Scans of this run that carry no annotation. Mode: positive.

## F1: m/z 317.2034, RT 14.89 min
       mz     Abund
  81.0709        18
  93.0714        18
 105.0710        22
 119.0869        34
 121.1012        29
 135.0797        29
 145.0997        16
 159.1162        20
 161.1317       100
 189.1257        20

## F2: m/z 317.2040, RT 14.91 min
       mz     Abund
  69.0680        23
 105.0694        28
 107.0857        18
 119.0854        37
 121.0986        26
 135.0813        18
 151.0725        15
 161.1322       100
 189.1265        33
 199.1485        15

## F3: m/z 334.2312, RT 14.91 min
       mz     Abund
  69.0680        18
 105.0699        19
 119.0843        25
 121.1003        24
 135.0807        20
 151.0762        12
 161.1323       100
 162.1375        13
 189.1262        35
 199.1484        17

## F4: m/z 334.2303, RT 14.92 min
       mz     Abund
  69.0697        16
 105.0696        15
 119.0860        22
 121.1002        18
 135.0811        16
 151.0770        15
 161.1320       100
 162.1360        14
 189.1263        27
 281.1924        13

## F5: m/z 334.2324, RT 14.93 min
       mz     Abund
 119.0846        26
 121.1003        29
 135.0795        23
 151.0756        20
 161.1326       100
 162.1336        14
 171.1189        13
 189.1257        30
 199.1493        12
 299.2008        19

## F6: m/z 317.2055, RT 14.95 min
       mz     Abund
  69.0687        18
  81.0675        17
  93.0699        21
 105.0692        36
 109.0637        19
 119.0847        30
 121.1035        23
 135.0832        19
 161.1329       100
 189.1231        34

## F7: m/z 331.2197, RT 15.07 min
       mz     Abund
  95.0863        50
  97.1018        41
 105.0694       100
 119.0836        40
 121.1014        41
 133.0992        47
 145.0992        49
 147.1142        59
 215.1799        43
 271.2028        37

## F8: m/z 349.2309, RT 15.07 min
       mz     Abund
  97.1014        67
 105.0706       100
 109.1006        61
 133.1016        78
 145.1005        95
 147.1174        83
 215.1783        65
 271.2054        69
 299.1987        58
 303.2326        76

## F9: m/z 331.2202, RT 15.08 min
       mz     Abund
  95.0857        89
  97.0996        53
 105.0689       100
 109.1019        76
 119.0861        75
 133.1028        74
 145.1008        58
 147.1151        94
 173.1328        55
 243.2081        55

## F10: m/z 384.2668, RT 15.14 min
       mz     Abund
 105.0691        26
 147.1169        23
 157.1242        20
 243.2115        37
 253.1937        29
 271.2052        65
 299.2038        24
 303.2305       100
 304.2377        32
 331.2275        47

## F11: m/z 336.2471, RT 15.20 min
       mz     Abund
 121.1028        45
 137.0957        32
 153.0914        41
 159.1194        45
 163.1510        44
 173.1307        66
 191.1427        44
 213.1252        63
 283.2069       100
 301.2109        35

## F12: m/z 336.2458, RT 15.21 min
       mz     Abund
 107.0844        37
 137.0948        29
 153.0909        35
 159.1173        45
 163.1483        43
 173.1304        62
 191.1424        40
 213.1275        52
 283.2064       100
 301.2172        40

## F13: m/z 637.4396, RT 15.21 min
       mz     Abund
 149.1297         7
 153.0920         7
 155.1520         5
 273.2275         5
 283.2104        35
 284.2076        17
 301.2180       100
 302.2164        26
 319.2267         8
 387.4279         5

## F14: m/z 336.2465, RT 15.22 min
       mz     Abund
  81.0690        35
 107.0843        34
 121.1009        45
 137.0965        40
 153.0917        36
 163.1474        34
 173.1339        48
 191.1412        45
 213.1286        63
 283.2070       100

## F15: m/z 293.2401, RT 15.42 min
       mz     Abund
  79.0533        59
  81.0694        92
  93.0690       100
  95.0856        74
 105.0697        77
 107.0478        92
 107.0842        63
 121.0639        75
 145.1021        65
 147.1165        72

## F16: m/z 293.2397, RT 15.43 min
       mz     Abund
  79.0540        73
  81.0689        92
  93.0692        81
  95.0860        93
 105.0702        88
 107.0489        87
 107.0845        64
 121.0647       100
 145.1010        80
 147.1159        67

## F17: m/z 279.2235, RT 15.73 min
       mz     Abund
  67.0541        81
  79.0539        11
  81.0705       100
  93.0683         9
  95.0856        80
  96.0954         8
 107.0846        23
 109.1012        21
 123.1121        11
 133.1003         8

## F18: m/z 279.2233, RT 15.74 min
       mz     Abund
  67.0543        91
  79.0537        12
  81.0688       100
  82.0727        13
  91.0506         9
  93.0691        16
  95.0866        60
  96.0863        10
 107.0835        19
 109.0989        30

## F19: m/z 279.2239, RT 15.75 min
       mz     Abund
  65.0414        12
  67.0530        71
  69.0698        10
  81.0694       100
  93.0710        11
  95.0845        60
 107.0849        11
 109.1004        33
 121.0987        10
 123.1164         9

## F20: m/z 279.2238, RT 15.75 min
       mz     Abund
  67.0532        73
  68.0575        10
  69.0691        10
  79.0542         8
  81.0699       100
  82.0723         9
  93.0704        14
  95.0842        81
 109.1032        27
 123.1158        10

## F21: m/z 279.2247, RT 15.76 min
       mz     Abund
  65.0357         9
  67.0550        80
  68.0565        10
  79.0533        11
  81.0697        88
  91.0523         8
  95.0854       100
 107.0832        15
 109.1039        30
 123.1169        10

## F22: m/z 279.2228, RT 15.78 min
       mz     Abund
  67.0552        59
  69.0682        10
  79.0585        10
  81.0700       100
  82.0714        11
  93.0692        12
  95.0855        67
 107.0858        10
 109.1009        23
 121.0977         9

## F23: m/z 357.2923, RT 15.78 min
       mz     Abund
  69.0695        53
  71.0852        25
  81.0693        37
  83.0839       100
  85.1008        26
  95.0852        30
  97.0652        33
  97.1016        60
 111.1167        21
 121.1009        33

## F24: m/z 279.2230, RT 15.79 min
       mz     Abund
  67.0540        73
  79.0537        12
  81.0691        61
  93.0697        13
  95.0840       100
 107.0853        17
 109.1013        33
 121.0999         8
 123.0803         8
 123.1143         9

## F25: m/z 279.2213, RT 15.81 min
       mz     Abund
  67.0548        67
  69.0721        11
  79.0541        19
  81.0691        92
  82.0746        13
  93.0702        11
  95.0861       100
  96.0865        13
 109.1016        15
 131.0889        12

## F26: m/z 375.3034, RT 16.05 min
       mz     Abund
  69.0693        71
  71.0851        80
  81.0693        67
  83.0854        90
  95.0844        85
  97.1007       100
 135.1169        65
 163.1464        62
 247.2407        70
 265.2532        63

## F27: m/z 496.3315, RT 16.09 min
       mz     Abund
  86.0963         4
 104.1071        64
 105.1065         5
 184.0731       100
 185.0763         7
 258.1075         4
 313.2737        10
 478.3228         6
 496.3378        36

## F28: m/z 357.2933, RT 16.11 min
       mz     Abund
  69.0705        57
  71.0843        39
  81.0696        25
  83.0845        92
  95.0854        34
  97.1005       100
 107.0844        34
 109.1018        23
 121.0999        33
 135.1172        31

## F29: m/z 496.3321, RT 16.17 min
       mz     Abund
  86.0962         6
 104.1076        75
 105.1100         5
 184.0726       100
 185.0816         7
 258.1057         5
 478.3166         6
 496.3379        47

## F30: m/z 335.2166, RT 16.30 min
       mz     Abund
  71.0862         9
 143.0967         9
 173.0601        16
 187.0734       100
 188.0847         9
 197.1616         8
 205.0829        13
 299.1969        27
 317.2093        34
 318.2137        13

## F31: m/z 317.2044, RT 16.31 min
       mz     Abund
  69.0678        24
  81.0885        12
  93.0763        10
 119.0842        12
 147.0821        10
 173.0589        11
 187.0760       100
 188.0824        67
 189.0915        28
 299.2006        19

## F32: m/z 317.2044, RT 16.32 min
       mz     Abund
  69.0693        15
 147.0514         8
 159.0767         9
 160.0871        12
 161.0951        11
 187.0763       100
 188.0843        50
 189.0883        27
 201.0916        12
 299.2042        23

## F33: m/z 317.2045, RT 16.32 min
       mz     Abund
  69.0690        11
 147.0790         6
 160.0892         9
 161.0933         9
 173.0627         9
 187.0766       100
 188.0841        44
 189.0909        20
 201.0884         8
 299.2012        14

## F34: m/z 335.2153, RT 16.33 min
       mz     Abund
 161.0907         8
 173.0567         8
 187.0772       100
 188.0781        39
 201.0895        16
 205.0874        24
 215.1081         8
 299.1997        39
 317.2112        80
 318.2076        28

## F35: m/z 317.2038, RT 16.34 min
       mz     Abund
 147.0820         9
 160.0857        12
 161.0932        11
 173.0575        15
 187.0764       100
 188.0836        73
 189.0872        24
 201.0886         8
 205.0844        12
 299.1945        14

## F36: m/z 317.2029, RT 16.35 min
       mz     Abund
 159.0404         9
 160.0893        15
 161.0935        15
 173.0568        16
 187.0781       100
 188.0837        59
 189.0901        36
 201.0931         9
 215.0991        11
 299.2003        30

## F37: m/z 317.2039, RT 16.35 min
       mz     Abund
 147.0786         9
 160.0877        10
 161.0931         8
 173.0609        11
 187.0749       100
 188.0821        48
 189.0910        25
 215.1045         9
 299.1954        15
 300.2005         8

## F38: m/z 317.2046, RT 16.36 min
       mz     Abund
  69.0687        11
 160.0908         9
 161.0966         8
 173.0597         8
 187.0739       100
 188.0820        48
 189.0894        31
 201.0919         9
 205.0987        12
 299.2025        17

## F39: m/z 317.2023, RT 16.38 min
       mz     Abund
 147.0504         8
 147.0770        11
 160.0871        18
 161.0935        10
 165.0501         8
 187.0769       100
 188.0837        50
 189.0909        26
 215.1218        11
 299.1981        28

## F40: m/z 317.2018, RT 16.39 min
       mz     Abund
  69.0708        24
 147.0791        10
 160.0910        12
 161.0931        10
 187.0767       100
 188.0806        56
 189.0886        30
 205.0912        11
 243.1325        10
 299.2038        22

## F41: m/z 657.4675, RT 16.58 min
       mz     Abund
 255.2126        27
 257.2264        17
 273.2154        45
 275.2375        16
 301.2147        31
 303.2318        38
 621.4495       100
 622.4444        49
 639.4467        19
 657.4612        31

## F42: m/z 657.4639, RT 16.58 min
       mz     Abund
 255.2121        17
 273.2209        19
 275.2385        12
 301.2158        33
 303.2297        27
 603.4377        17
 621.4485       100
 622.4556        35
 623.4626        11
 657.4734        30

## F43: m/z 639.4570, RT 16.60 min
       mz     Abund
 145.0984        15
 255.2122        26
 273.2197        36
 275.2363        22
 301.2156        30
 303.2307        21
 603.4449        15
 621.4508       100
 622.4525        56
 639.4543        37

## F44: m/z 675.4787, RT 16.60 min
       mz     Abund
 255.2155        22
 273.2235        41
 274.2208        23
 275.2364        27
 301.2183        46
 303.2307        30
 319.2243        15
 603.4388        14
 621.4518       100
 622.4547        50

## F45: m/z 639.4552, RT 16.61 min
       mz     Abund
 255.2087        18
 257.2236        21
 273.2195        32
 275.2363        21
 301.2181        25
 303.2294        30
 621.4500       100
 622.4533        42
 623.4616        10
 639.4601        36

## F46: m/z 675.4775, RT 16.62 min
       mz     Abund
 255.2084        26
 273.2250        41
 275.2331        18
 301.2149        39
 302.2187        15
 303.2303        35
 319.2310        14
 603.4439        18
 621.4475       100
 622.4589        55

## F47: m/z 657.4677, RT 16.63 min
       mz     Abund
 255.2105        16
 257.2243        12
 273.2209        36
 301.2160        40
 303.2337        21
 603.4379        15
 621.4493       100
 622.4537        52
 623.4612        12
 657.4713        63

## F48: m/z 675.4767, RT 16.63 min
       mz     Abund
 255.2116        16
 273.2224        40
 275.2333        15
 301.2155        43
 303.2314        29
 319.2331        10
 603.4468        13
 621.4539       100
 622.4511        70
 623.4605        15

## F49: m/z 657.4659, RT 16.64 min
       mz     Abund
 255.2110        21
 273.2206        38
 275.2351        11
 301.2150        35
 303.2298        26
 603.4357        16
 621.4490       100
 622.4520        50
 623.4547        11
 657.4711        59

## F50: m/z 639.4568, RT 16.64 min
       mz     Abund
 255.2114        20
 273.2191        39
 275.2376        21
 301.2162        32
 303.2281        32
 603.4371        14
 621.4478       100
 622.4520        44
 623.4688        14
 639.4594        50

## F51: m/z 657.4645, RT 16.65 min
       mz     Abund
 255.2118        21
 273.2230        38
 275.2388        14
 301.2157        44
 303.2320        24
 603.4384        16
 621.4478       100
 622.4528        50
 623.4564        12
 657.4720        56

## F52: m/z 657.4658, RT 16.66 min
       mz     Abund
 255.2100        21
 273.2210        28
 274.2235        11
 275.2360        10
 301.2174        30
 303.2307        20
 603.4458        14
 621.4520       100
 622.4562        44
 657.4725        47

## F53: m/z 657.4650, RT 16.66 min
       mz     Abund
 255.2090        18
 273.2218        37
 275.2354        13
 301.2183        37
 303.2312        25
 603.4432        13
 604.4370        10
 621.4504       100
 622.4503        48
 657.4717        51

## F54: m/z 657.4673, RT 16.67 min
       mz     Abund
 255.2125        18
 273.2207        31
 301.2177        38
 302.2246        13
 303.2296        23
 603.4422        15
 621.4503       100
 622.4536        54
 623.4458        11
 657.4693        50

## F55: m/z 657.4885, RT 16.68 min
       mz     Abund
 145.1054        10
 255.2142        22
 273.2221        38
 285.2230        11
 301.2174        39
 303.2278        27
 603.4391        17
 621.4508       100
 622.4522        53
 639.4597        11

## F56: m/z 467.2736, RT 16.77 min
       mz     Abund
  95.0825         4
 145.0969         4
 147.0443       100
 148.0478        15
 165.0549        16
 191.1037         6
 257.2266         5
 285.2214         5

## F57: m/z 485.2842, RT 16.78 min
       mz     Abund
 147.0435       100
 148.0453        12
 165.0547        14
 257.2283         4

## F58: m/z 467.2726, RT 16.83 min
       mz     Abund
 147.0441       100
 148.0472        11
 165.0538        10

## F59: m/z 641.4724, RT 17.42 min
       mz     Abund
 179.1058        48
 193.1207        33
 201.1652        14
 219.1371        25
 247.1701        21
 257.2266       100
 258.2284        23
 285.2203        42
 303.2322        83
 304.2363        23

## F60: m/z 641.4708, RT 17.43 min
       mz     Abund
 179.1067        42
 193.1221        27
 201.1644        13
 219.1373        20
 247.1683        28
 257.2260        98
 258.2299        19
 285.2224        37
 303.2316       100
 304.2348        23

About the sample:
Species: Eremophila viscida
Instrument: micrOTOF-Q II
Study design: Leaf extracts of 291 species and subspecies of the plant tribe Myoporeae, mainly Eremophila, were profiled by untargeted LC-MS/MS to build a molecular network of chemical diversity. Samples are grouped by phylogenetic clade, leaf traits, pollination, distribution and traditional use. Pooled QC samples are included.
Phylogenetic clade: h
Setting: eremean
Material: leaf extract
Data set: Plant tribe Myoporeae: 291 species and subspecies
